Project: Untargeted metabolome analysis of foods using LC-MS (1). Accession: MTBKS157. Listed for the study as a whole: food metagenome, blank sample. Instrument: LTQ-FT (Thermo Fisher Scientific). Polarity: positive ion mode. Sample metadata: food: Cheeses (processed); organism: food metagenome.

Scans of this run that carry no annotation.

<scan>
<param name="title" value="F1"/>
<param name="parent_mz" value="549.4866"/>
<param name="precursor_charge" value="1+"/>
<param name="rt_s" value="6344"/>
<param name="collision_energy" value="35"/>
<MZ>392.768 408.968 438.975 453.994 467.343 476.720 477.793 479.359 487.937 490.730 495.346 504.837 514.527 515.139 528.575 531.794 536.811 540.159 542.379</MZ>
<rel>6 19 42 39 32 6 82 18 9 31 12 12 100 42 57 26 63 81 83</rel>
</scan>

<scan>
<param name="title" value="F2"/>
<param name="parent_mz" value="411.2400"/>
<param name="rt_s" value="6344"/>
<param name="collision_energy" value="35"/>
<MZ>154.934 309.973 312.130 320.851 321.938 349.885 352.188 352.998 370.052 388.256 394.310 399.321</MZ>
<rel>4 3 13 29 5 10 5 5 100 5 9 3</rel>
</scan>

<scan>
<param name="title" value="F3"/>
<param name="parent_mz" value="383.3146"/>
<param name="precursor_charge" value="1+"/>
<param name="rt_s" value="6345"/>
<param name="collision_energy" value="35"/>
<MZ>155.018 165.086 210.984 239.132 243.099 319.699 341.778 355.044 363.332 364.996 372.290</MZ>
<rel>16 9 16 100 27 16 17 23 48 29 10</rel>
</scan>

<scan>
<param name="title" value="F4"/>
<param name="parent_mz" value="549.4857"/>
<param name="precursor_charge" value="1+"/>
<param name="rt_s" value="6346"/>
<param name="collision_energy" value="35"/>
<MZ>177.021 212.229 221.258 247.280 259.146 265.173 335.117 393.043 423.178 434.864 438.192 460.707 461.828 477.854 491.939 506.877 510.780 513.777 514.438 515.766 522.298 524.092 528.299 530.903 533.148 535.647 537.499 541.794</MZ>
<rel>18 12 8 17 10 12 19 17 27 9 8 45 11 82 11 8 42 53 84 42 32 37 13 62 19 100 52 34</rel>
</scan>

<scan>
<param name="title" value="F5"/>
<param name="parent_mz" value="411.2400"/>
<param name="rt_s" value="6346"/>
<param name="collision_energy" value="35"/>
<MZ>310.070 312.132 320.838 349.800 352.173 365.826 370.069 388.005 388.964 402.753</MZ>
<rel>6 26 26 7 8 4 100 12 3 4</rel>
</scan>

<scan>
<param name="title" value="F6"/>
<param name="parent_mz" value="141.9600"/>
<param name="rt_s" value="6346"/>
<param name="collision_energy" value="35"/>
<MZ>97.861 113.946</MZ>
<rel>100 5</rel>
</scan>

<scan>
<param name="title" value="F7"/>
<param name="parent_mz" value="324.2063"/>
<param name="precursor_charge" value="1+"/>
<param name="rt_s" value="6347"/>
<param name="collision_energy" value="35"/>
<MZ>268.201 311.053</MZ>
<rel>100 4</rel>
</scan>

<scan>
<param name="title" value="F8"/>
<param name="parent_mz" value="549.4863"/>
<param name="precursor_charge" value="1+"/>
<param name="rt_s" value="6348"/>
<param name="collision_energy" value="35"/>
<MZ>163.128 164.149 229.783 239.280 245.023 245.732 299.261 348.731 363.912 379.102 439.256 478.084 479.862 495.563 505.813 506.513 507.992 530.746 533.356 535.747 537.781</MZ>
<rel>8 8 14 100 43 38 37 22 26 58 61 85 46 22 11 16 39 14 39 24 49</rel>
</scan>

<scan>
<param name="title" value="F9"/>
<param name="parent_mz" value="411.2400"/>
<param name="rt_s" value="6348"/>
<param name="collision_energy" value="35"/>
<MZ>155.130 239.058 270.144 310.196 312.112 320.964 349.929 353.194 354.830 366.040 367.732 369.986 388.069 388.810 393.191 394.348</MZ>
<rel>4 3 6 13 23 31 17 5 4 3 7 100 10 6 8 13</rel>
</scan>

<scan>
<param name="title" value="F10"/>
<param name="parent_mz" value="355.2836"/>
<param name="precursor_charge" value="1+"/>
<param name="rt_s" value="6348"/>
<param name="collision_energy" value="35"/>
<MZ>124.131 185.848 212.257 258.188 260.885 272.207 294.231 298.815 314.994 316.004 328.025 333.861 336.360 342.093 343.244 351.944</MZ>
<rel>4 4 8 4 4 7 13 5 26 6 15 4 14 100 5 8</rel>
</scan>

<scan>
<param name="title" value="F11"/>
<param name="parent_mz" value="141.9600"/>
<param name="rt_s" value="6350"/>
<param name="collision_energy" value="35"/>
<MZ>97.926 113.970</MZ>
<rel>100 7</rel>
</scan>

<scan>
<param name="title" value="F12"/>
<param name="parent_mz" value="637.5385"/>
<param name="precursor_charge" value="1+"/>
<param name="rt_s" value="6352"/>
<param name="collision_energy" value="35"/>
<MZ>356.146 410.327 438.049 549.281 550.443 592.894 595.633 615.756 618.059</MZ>
<rel>53 18 30 35 100 10 21 21 68</rel>
</scan>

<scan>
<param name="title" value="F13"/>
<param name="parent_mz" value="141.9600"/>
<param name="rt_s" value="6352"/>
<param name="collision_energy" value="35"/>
<MZ>97.785 113.824</MZ>
<rel>100 6</rel>
</scan>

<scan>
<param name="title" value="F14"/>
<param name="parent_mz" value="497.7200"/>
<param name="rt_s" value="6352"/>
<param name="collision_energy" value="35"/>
<MZ>298.233 451.358 452.072 453.090 453.844 455.697 456.504 476.934 479.171 479.943 483.768 489.362</MZ>
<rel>19 35 15 23 26 41 28 100 52 19 39 22</rel>
</scan>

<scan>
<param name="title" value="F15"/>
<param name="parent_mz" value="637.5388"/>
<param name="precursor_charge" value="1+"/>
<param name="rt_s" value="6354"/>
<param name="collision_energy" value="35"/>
<MZ>383.726 410.473 435.942 522.972 533.393 547.744 548.876 549.725 550.535 567.666 577.382 592.052 595.864 608.320 621.176 623.746 625.300 630.600</MZ>
<rel>42 60 34 32 15 17 15 19 87 20 11 47 36 55 100 8 24 23</rel>
</scan>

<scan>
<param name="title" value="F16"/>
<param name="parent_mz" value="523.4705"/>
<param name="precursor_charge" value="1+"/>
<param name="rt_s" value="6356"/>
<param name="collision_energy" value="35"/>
<MZ>211.033 416.748 478.674 479.747 495.782 500.207</MZ>
<rel>42 14 100 98 13 41</rel>
</scan>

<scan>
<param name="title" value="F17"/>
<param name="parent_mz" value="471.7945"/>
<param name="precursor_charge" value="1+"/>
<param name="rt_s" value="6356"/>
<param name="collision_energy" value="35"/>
<MZ>380.258 386.463 409.010 410.788 430.698 453.948 456.032</MZ>
<rel>92 100 32 57 26 77 37</rel>
</scan>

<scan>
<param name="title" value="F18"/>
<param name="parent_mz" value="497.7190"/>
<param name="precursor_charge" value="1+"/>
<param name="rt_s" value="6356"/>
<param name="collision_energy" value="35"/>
<MZ>341.284 347.374 409.422</MZ>
<rel>40 100 78</rel>
</scan>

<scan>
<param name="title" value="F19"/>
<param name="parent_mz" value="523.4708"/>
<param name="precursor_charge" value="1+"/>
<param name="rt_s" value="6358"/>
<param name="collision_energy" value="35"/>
<MZ>210.966 239.124 294.304 393.780 416.720 432.523 449.542 464.949 475.006 477.186 478.808 479.895 481.659 486.205 487.017 492.851 494.658 496.003 496.677 502.838 505.871 507.786 508.698 510.116</MZ>
<rel>51 22 3 7 18 7 17 10 14 6 100 52 12 14 43 11 8 56 3 19 5 5 22 7</rel>
</scan>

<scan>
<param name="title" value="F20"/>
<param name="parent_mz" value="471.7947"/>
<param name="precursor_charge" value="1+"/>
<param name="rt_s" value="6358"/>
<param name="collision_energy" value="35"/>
<MZ>158.017 203.976 251.061 328.218 336.936 338.180 341.352 343.022 344.004 346.156 356.230 370.098 374.133 378.363 381.901 389.918 391.229 402.323 410.103 413.377 414.814 426.188 428.008 431.869 434.332 435.057 443.990 444.688 449.302 451.127 453.852 457.138 457.885 458.777 462.432 463.558</MZ>
<rel>12 9 5 9 19 13 17 7 12 7 11 9 4 7 21 22 27 12 4 37 8 19 28 9 13 5 7 4 25 11 100 44 38 26 43 12</rel>
</scan>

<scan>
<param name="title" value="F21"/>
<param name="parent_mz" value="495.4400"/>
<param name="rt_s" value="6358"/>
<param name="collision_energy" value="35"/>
<MZ>400.702 420.975 450.909 451.848 453.832 454.443 473.544</MZ>
<rel>28 46 100 99 49 60 26</rel>
</scan>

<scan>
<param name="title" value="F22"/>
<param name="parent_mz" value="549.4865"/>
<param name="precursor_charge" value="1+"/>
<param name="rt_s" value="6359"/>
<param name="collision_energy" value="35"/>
<MZ>190.983 211.105 222.075 266.177 334.211 348.353 369.276 377.834 420.946 435.955 437.206 437.827 460.676 478.977 488.490 504.224 504.904 506.174 506.859 518.559 520.995 521.853 527.459 528.163 529.615 535.139 539.330 540.667</MZ>
<rel>13 13 22 11 60 16 18 46 18 7 26 79 9 16 40 16 80 58 14 11 50 74 74 24 14 14 39 100</rel>
</scan>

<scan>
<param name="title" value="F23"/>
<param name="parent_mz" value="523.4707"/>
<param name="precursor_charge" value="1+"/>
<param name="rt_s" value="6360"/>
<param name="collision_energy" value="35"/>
<MZ>211.190 221.262 238.983 249.118 434.014 439.320 449.846 455.513 456.477 464.814 467.001 474.411 478.247 478.997 479.968 482.928 494.727 496.485 497.270 500.755 502.439 504.650 505.672 507.881 508.843 511.797 512.805 514.434 516.807</MZ>
<rel>82 24 70 9 5 9 15 5 21 47 4 13 43 66 58 20 5 68 8 27 33 15 100 7 18 93 10 18 7</rel>
</scan>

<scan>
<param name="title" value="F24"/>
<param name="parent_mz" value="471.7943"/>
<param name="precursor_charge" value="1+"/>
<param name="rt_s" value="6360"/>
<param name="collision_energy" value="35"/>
<MZ>290.221 357.909 453.875</MZ>
<rel>9 15 100</rel>
</scan>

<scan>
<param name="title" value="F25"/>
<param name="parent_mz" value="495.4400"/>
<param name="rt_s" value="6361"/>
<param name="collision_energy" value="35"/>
<MZ>211.253 388.657 389.849 404.865 415.857 421.154 450.072 453.905 466.890 471.228 475.704 477.810 480.269 485.994 488.155</MZ>
<rel>9 14 4 10 6 8 10 100 11 6 19 6 29 29 8</rel>
</scan>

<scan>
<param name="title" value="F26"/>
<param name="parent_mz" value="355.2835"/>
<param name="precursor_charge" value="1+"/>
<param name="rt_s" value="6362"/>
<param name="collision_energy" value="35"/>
<MZ>123.098 126.946 137.104 195.800 211.168 224.980 266.984 276.037 282.979 296.347 310.114 313.841 316.893 334.849 337.327 340.216 341.973 343.361 346.167 346.876</MZ>
<rel>8 3 6 5 100 18 4 6 9 6 14 41 6 10 19 6 48 17 18 19</rel>
</scan>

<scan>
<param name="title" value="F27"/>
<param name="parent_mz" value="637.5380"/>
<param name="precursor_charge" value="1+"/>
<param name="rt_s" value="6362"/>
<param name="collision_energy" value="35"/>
<MZ>211.084 353.274 355.346 381.280 383.359 409.393 425.779 428.366 437.471 489.940 503.655 521.926 531.693 532.862 535.622 547.628 549.444 565.616 576.816 577.808 591.671 593.730 594.617 599.785 600.870 601.595 609.465 610.769 620.028 628.133 630.369 637.530</MZ>
<rel>4 9 60 13 41 100 5 5 17 3 6 8 6 4 3 20 95 5 4 9 7 19 9 4 12 11 7 3 6 6 11 3</rel>
</scan>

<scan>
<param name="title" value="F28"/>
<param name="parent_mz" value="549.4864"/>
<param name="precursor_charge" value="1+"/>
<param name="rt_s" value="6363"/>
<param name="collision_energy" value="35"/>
<MZ>211.085 219.224 229.124 237.276 247.186 261.203 265.155 285.340 295.141 306.975 363.738 403.091 474.272 476.448 486.922 492.988 493.721 496.367 504.650 505.705 507.588 516.046 517.963 519.834 521.278 522.700 523.792 528.631 531.467 534.974 536.003 538.555 539.865</MZ>
<rel>92 28 11 30 45 8 21 16 27 19 33 13 70 15 30 7 17 24 11 17 13 72 13 9 57 44 6 53 48 100 87 26 23</rel>
</scan>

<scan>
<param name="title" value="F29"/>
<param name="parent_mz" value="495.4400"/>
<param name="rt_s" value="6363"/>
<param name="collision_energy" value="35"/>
<MZ>271.110 363.943 410.735 432.724 436.802 449.719 453.782 471.856 472.845 474.246 477.669 480.795 484.038 486.280</MZ>
<rel>17 20 18 18 30 39 100 84 77 37 31 16 60 13</rel>
</scan>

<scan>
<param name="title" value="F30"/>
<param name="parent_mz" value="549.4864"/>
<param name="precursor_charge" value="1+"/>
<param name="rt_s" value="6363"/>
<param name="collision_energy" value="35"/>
<MZ>219.130 237.178 239.744 313.091 333.720 347.732 364.133 418.152 421.873 438.057 443.829 459.508 461.858 463.788 475.738 478.083 504.544 506.855 507.715 509.384 513.053 514.224 520.451 523.124 524.519 529.062 530.430 532.747 536.785</MZ>
<rel>35 100 11 25 23 15 24 23 19 63 40 11 14 16 8 5 8 84 58 12 61 23 50 65 8 42 36 88 60</rel>
</scan>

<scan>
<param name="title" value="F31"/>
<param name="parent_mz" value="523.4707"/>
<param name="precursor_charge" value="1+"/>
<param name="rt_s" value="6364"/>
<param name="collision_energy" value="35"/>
<MZ>211.179 221.150 239.122 240.280 339.970 416.373 417.781 419.812 436.851 449.921 450.904 458.742 460.556 465.769 467.555 469.117 477.806 479.777 481.019 483.216 489.363 497.587 500.692 502.345 504.101 505.330 506.118 510.715 515.015</MZ>
<rel>68 17 100 31 8 14 13 8 12 27 6 5 24 11 28 5 17 36 18 22 40 29 27 33 69 6 24 44 93</rel>
</scan>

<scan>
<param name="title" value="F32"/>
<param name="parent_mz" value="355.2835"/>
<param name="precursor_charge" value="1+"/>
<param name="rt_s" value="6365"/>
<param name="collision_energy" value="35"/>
<MZ>109.005 123.016 127.040 136.845 192.995 211.069 238.889 247.193 256.849 264.911 266.998 284.868 296.885 309.271 310.933 313.269 314.273 327.830 334.856 336.841 338.066 338.899 341.005 342.143 343.000 346.162 349.742 350.869</MZ>
<rel>10 13 7 5 18 100 6 4 6 5 10 5 3 3 10 3 7 4 4 3 7 5 37 63 7 22 15 16</rel>
</scan>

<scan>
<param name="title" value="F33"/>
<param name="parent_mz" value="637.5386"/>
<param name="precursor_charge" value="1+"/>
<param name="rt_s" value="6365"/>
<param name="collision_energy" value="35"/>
<MZ>230.885 355.407 383.301 409.488 465.400 532.729 547.802 549.675 560.888 596.805 600.936 619.378 622.613</MZ>
<rel>21 100 20 71 17 8 47 21 7 14 28 23 27</rel>
</scan>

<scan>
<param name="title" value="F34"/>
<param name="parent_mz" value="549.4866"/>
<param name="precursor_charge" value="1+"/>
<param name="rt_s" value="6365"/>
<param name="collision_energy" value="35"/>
<MZ>162.813 211.169 237.181 285.120 478.133 489.946 495.202 506.849 507.686 512.482 521.198 526.117 526.773 530.344 531.469 540.498 542.297</MZ>
<rel>45 26 44 8 7 26 37 43 13 70 36 35 20 16 50 100 27</rel>
</scan>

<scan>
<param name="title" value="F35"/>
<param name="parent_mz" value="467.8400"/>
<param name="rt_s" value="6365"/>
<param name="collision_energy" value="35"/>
<MZ>363.954 408.794 426.467 436.496 446.271 447.163 450.057 452.032 454.382</MZ>
<rel>23 100 11 5 7 4 4 7 7</rel>
</scan>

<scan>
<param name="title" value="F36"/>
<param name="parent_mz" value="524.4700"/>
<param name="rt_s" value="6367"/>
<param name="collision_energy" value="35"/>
<MZ>182.945 191.953 210.943 212.100 221.035 230.103 238.988 305.253 378.215 393.978 435.264 435.910 449.851 450.888 459.671 463.758 464.822 466.171 468.008 477.672 479.489 480.662 483.045 488.238 495.560 496.718 497.528 500.448 501.327 503.330 507.009 516.219</MZ>
<rel>14 13 87 73 23 18 32 7 6 38 52 19 29 28 22 13 8 15 15 9 19 58 5 28 18 21 23 92 12 29 100 74</rel>
</scan>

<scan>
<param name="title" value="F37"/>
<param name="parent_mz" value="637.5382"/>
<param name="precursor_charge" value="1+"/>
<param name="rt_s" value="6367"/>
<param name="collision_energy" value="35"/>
<MZ>355.413 381.251 383.415 409.346 411.494 437.193 465.440 531.876 532.937 544.913 547.967 549.404 572.795 577.954 593.007 593.789 596.450 600.672 605.189 608.757 609.581 610.998 614.581 617.081 619.758 621.697 632.614</MZ>
<rel>100 37 52 68 6 11 4 8 5 7 17 22 19 9 21 35 27 16 11 4 20 15 22 23 24 6 4</rel>
</scan>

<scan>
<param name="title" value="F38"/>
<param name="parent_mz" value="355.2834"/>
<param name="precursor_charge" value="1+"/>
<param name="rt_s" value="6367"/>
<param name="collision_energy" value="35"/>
<MZ>109.051 123.021 124.991 137.151 152.986 155.093 205.154 211.071 228.065 240.126 253.016 267.276 285.149 297.108 309.117 310.985 312.193 313.275 314.073 315.191 327.880 329.185 332.796 334.981 336.714 340.054 340.998 341.903 351.397</MZ>
<rel>13 14 10 15 4 5 4 100 11 6 5 4 4 10 7 8 3 9 23 4 4 11 3 14 5 7 46 37 9</rel>
</scan>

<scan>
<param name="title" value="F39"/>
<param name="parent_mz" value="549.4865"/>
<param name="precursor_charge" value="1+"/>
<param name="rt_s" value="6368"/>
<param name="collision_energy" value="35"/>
<MZ>237.055 247.270 285.326 299.131 326.143 333.123 363.057 459.662 461.019 471.984 475.428 490.825 493.530 505.725 507.686 522.112 527.841 530.649 536.363 540.835</MZ>
<rel>54 26 37 100 20 23 65 31 78 18 11 54 77 29 38 80 52 25 16 52</rel>
</scan>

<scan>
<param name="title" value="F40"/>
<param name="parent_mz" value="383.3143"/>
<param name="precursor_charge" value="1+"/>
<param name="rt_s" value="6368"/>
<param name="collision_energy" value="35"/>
<MZ>109.131 124.858 154.881 175.791 183.196 238.892 251.977 293.759 321.866 322.753 339.106 342.055 342.982 361.241 362.285 365.908 369.001 369.862</MZ>
<rel>12 11 13 10 72 36 8 46 26 22 58 10 11 40 52 33 38 100</rel>
</scan>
